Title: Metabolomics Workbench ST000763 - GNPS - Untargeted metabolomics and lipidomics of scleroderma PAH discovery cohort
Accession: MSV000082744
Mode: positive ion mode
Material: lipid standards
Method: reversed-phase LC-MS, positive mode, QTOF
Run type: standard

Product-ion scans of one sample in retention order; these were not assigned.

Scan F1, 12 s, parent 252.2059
57.070 = 34
84.077 = 21
88.109 = 25
101.055 = 70
102.125 = 27
109.035 = 61
123.040 = 25
126.061 = 488
149.015 = 85
150.020 = 96
150.094 = 22
151.081 = 138
168.068 = 35
168.106 = 624
169.089 = 23
179.099 = 105
196.054 = 25
210.113 = 104
210.150 = 474
235.107 = 34
235.116 = 34
235.158 = 999

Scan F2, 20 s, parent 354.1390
59.049 = 65
131.028 = 999
171.059 = 24
189.067 = 94
247.107 = 301
265.116 = 41
337.098 = 99

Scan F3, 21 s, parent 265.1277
59.049 = 379
99.072 = 22
100.070 = 37
117.087 = 157
118.080 = 20
127.066 = 160
131.028 = 999
131.050 = 20
139.067 = 187
149.053 = 26
171.059 = 23
189.069 = 94
207.078 = 34
207.089 = 40
247.106 = 192

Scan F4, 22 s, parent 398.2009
104.993 = 177
115.041 = 487
128.955 = 270
131.028 = 272
131.038 = 433
161.055 = 219
162.943 = 290
172.097 = 170
173.081 = 398
180.068 = 174
186.995 = 990
189.079 = 178
196.069 = 484
224.103 = 194
231.125 = 542
234.034 = 198
234.093 = 331
244.959 = 660
246.949 = 238
247.119 = 204
268.996 = 514
280.091 = 217
315.999 = 845
316.121 = 807
316.138 = 269
316.150 = 999
316.178 = 384
316.198 = 596
316.212 = 384
320.137 = 890
326.203 = 234
338.117 = 238
338.139 = 835
338.161 = 457
344.979 = 160
357.158 = 327

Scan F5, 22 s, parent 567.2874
104.994 = 189
186.995 = 529
253.025 = 180
254.982 = 111
259.090 = 670
262.982 = 480
268.996 = 999
299.008 = 125
320.944 = 200
320.969 = 104
326.945 = 173
331.073 = 559
344.986 = 490
363.104 = 122
403.063 = 541
403.187 = 116
413.077 = 436
418.986 = 237
433.006 = 347
433.213 = 169
455.184 = 108
484.950 = 294
485.018 = 121
485.067 = 332
485.194 = 112
485.235 = 185
499.038 = 104
506.999 = 134
507.077 = 281
507.112 = 157
507.137 = 144
507.244 = 206
515.003 = 158
536.972 = 118
558.956 = 192
567.283 = 988

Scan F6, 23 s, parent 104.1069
56.050 = 12
58.066 = 200
59.074 = 18
60.081 = 313
104.104 = 999

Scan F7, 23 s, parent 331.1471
98.984 = 24
104.992 = 30
149.023 = 35
167.005 = 28
197.114 = 119
210.989 = 25
249.008 = 21
262.982 = 69
271.114 = 999
314.143 = 24
331.147 = 201

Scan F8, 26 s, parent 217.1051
98.977 = 191
98.983 = 45
135.005 = 210
155.072 = 225
158.015 = 57
175.986 = 270
217.102 = 999

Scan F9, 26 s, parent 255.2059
90.979 = 82
95.088 = 126
104.993 = 247
105.028 = 66
156.100 = 54
172.982 = 250
173.120 = 254
186.995 = 279
195.071 = 90
237.142 = 264
237.178 = 66
255.204 = 999

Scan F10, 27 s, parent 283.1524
91.056 = 103
102.970 = 289
104.993 = 98
114.962 = 215
119.051 = 26
162.992 = 123
163.024 = 307
180.976 = 97
184.121 = 65
223.048 = 36
265.147 = 117
266.996 = 432
283.156 = 999

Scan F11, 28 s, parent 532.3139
100.116 = 61
387.186 = 48
497.283 = 81
532.308 = 999

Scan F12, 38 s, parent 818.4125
119.086 = 113
135.081 = 31
267.123 = 26
281.140 = 60
387.181 = 257
404.209 = 119
415.212 = 999
432.238 = 455
818.408 = 268

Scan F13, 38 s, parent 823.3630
409.160 = 326
437.193 = 999
823.362 = 291

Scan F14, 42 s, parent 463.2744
59.064 = 690
69.037 = 36
119.084 = 408
120.090 = 575
121.093 = 55
136.084 = 67
178.063 = 29
194.941 = 120
280.926 = 36
283.147 = 36
296.948 = 111
325.866 = 78
341.031 = 119
342.018 = 199
403.192 = 346
417.207 = 220
417.237 = 88
418.224 = 999
418.245 = 88
446.124 = 182

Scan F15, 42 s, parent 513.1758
99.094 = 61
124.994 = 32
133.087 = 22
185.005 = 6
185.013 = 19
215.030 = 46
235.070 = 12
245.040 = 15
259.070 = 8
277.076 = 66
314.861 = 8
319.088 = 51
327.202 = 109
330.880 = 26
332.862 = 26
372.893 = 55
379.094 = 9
390.888 = 9
408.888 = 29
452.861 = 91
452.883 = 81
452.923 = 30
453.161 = 241
453.891 = 40
513.176 = 999

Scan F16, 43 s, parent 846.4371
119.087 = 88
135.083 = 24
281.138 = 54
415.212 = 999
432.238 = 258
846.445 = 260

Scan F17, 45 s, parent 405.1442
69.036 = 29
105.071 = 511
106.074 = 86
121.067 = 126
122.072 = 44
148.066 = 32
194.928 = 314
222.889 = 59
238.917 = 177
241.017 = 55
267.127 = 43
282.914 = 59
282.941 = 45
284.931 = 60
298.940 = 46
300.963 = 31
322.221 = 32
387.179 = 52
388.185 = 999
405.144 = 603

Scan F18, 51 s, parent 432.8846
80.975 = 16
98.986 = 272
106.077 = 49
107.085 = 56
119.085 = 252
120.092 = 20
121.068 = 20
135.081 = 91
135.086 = 21
147.070 = 58
208.957 = 226
210.953 = 200
214.950 = 35
281.145 = 80
294.902 = 21
318.930 = 32
320.924 = 161
322.913 = 216
387.180 = 118
388.190 = 154
415.209 = 685
416.216 = 355
432.890 = 999

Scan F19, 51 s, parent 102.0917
58.068 = 82
60.048 = 999
60.084 = 144
74.098 = 42
102.093 = 844

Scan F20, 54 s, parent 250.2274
58.067 = 8
108.086 = 56
123.080 = 12
124.087 = 205
124.101 = 48
125.103 = 40
149.074 = 13
155.089 = 27
164.120 = 14
166.136 = 295
167.117 = 28
167.149 = 49
167.158 = 12
180.118 = 29
208.181 = 405
209.075 = 23
250.227 = 999

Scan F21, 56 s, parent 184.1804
59.062 = 288
82.997 = 293
84.079 = 120
101.105 = 246
101.113 = 354
123.063 = 145
124.026 = 218
142.080 = 39
143.063 = 351
184.184 = 999

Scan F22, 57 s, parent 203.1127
82.994 = 93
82.999 = 413
101.010 = 999
101.947 = 134
128.952 = 35
143.014 = 329
143.054 = 256
203.109 = 174

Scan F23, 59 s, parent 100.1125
53.040 = 23
53.045 = 43
55.058 = 999
83.088 = 841
100.114 = 948

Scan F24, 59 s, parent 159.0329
54.990 = 138
56.965 = 30
57.935 = 30
71.953 = 86
80.976 = 42
98.976 = 999

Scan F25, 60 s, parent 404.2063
69.035 = 82
93.069 = 97
105.072 = 323
111.045 = 21
119.048 = 22
121.066 = 174
147.064 = 225
299.930 = 140
363.064 = 77
387.177 = 999

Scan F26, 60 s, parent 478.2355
88.109 = 50
119.082 = 291
433.174 = 999
478.236 = 467

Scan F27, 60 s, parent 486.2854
83.087 = 58
88.114 = 52
100.114 = 213
196.954 = 67
253.011 = 25
366.157 = 46
387.198 = 32
425.863 = 132
486.283 = 999

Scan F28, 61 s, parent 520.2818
59.066 = 15
88.111 = 181
399.972 = 39
459.922 = 124
503.311 = 173
520.278 = 999

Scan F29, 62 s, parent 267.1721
80.975 = 68
98.986 = 999
155.047 = 174
211.109 = 187
267.172 = 210

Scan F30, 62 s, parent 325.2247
59.063 = 882
163.149 = 21
180.174 = 31
208.166 = 30
208.182 = 27
211.108 = 24
223.109 = 19
267.180 = 20
280.102 = 21
325.227 = 999

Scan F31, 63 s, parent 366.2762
55.059 = 28
83.086 = 96
88.076 = 19
88.114 = 342
98.986 = 236
100.114 = 653
155.047 = 104
201.047 = 37
211.112 = 165
267.173 = 359
279.093 = 176
366.277 = 999

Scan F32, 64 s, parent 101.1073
55.059 = 69
56.060 = 174
59.064 = 424
60.047 = 40
62.970 = 41
64.970 = 42
80.976 = 19
82.978 = 65
84.091 = 131
101.109 = 999

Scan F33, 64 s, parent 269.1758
58.079 = 42
58.084 = 21
80.977 = 62
81.978 = 34
82.983 = 34
84.085 = 25
98.985 = 810
100.990 = 999
155.051 = 75
156.054 = 64
157.052 = 211
208.972 = 27
212.113 = 73
213.114 = 180
213.129 = 41
269.173 = 620

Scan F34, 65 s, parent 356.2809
88.078 = 43
88.114 = 999
89.115 = 410
90.121 = 358
290.164 = 39

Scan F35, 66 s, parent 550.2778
98.985 = 170
119.050 = 70
155.047 = 190
211.111 = 269
265.106 = 67
267.172 = 999
284.206 = 111
399.170 = 27
399.184 = 32
429.927 = 28
505.205 = 31
533.241 = 47
533.275 = 37
533.336 = 546
550.271 = 117

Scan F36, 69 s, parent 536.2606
105.071 = 196
129.054 = 21
133.066 = 105
147.070 = 24
237.128 = 27
279.122 = 179
281.050 = 110
341.017 = 23
399.182 = 155
413.169 = 37
414.954 = 32
415.045 = 25
415.958 = 45
501.236 = 27
503.105 = 47
519.138 = 40
519.240 = 999
536.266 = 529

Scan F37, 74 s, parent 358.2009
91.058 = 53
152.057 = 23
152.067 = 23
165.066 = 51
167.087 = 32
215.022 = 36
228.095 = 65
247.048 = 63
256.963 = 534
298.953 = 21
309.205 = 32
313.136 = 206
340.020 = 34
341.094 = 999
358.200 = 104

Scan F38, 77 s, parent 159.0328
54.989 = 235
71.956 = 72
98.977 = 999
159.033 = 122

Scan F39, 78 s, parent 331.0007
88.112 = 27
91.060 = 27
92.058 = 209
98.985 = 853
149.024 = 254
150.029 = 35
174.991 = 150
176.990 = 302
205.085 = 81
206.089 = 82
226.910 = 86
252.994 = 452
253.008 = 135
255.001 = 91
314.138 = 50
314.149 = 151
331.005 = 999

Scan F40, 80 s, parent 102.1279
58.068 = 67
60.048 = 788
60.085 = 149
72.086 = 21
74.100 = 76
102.130 = 999
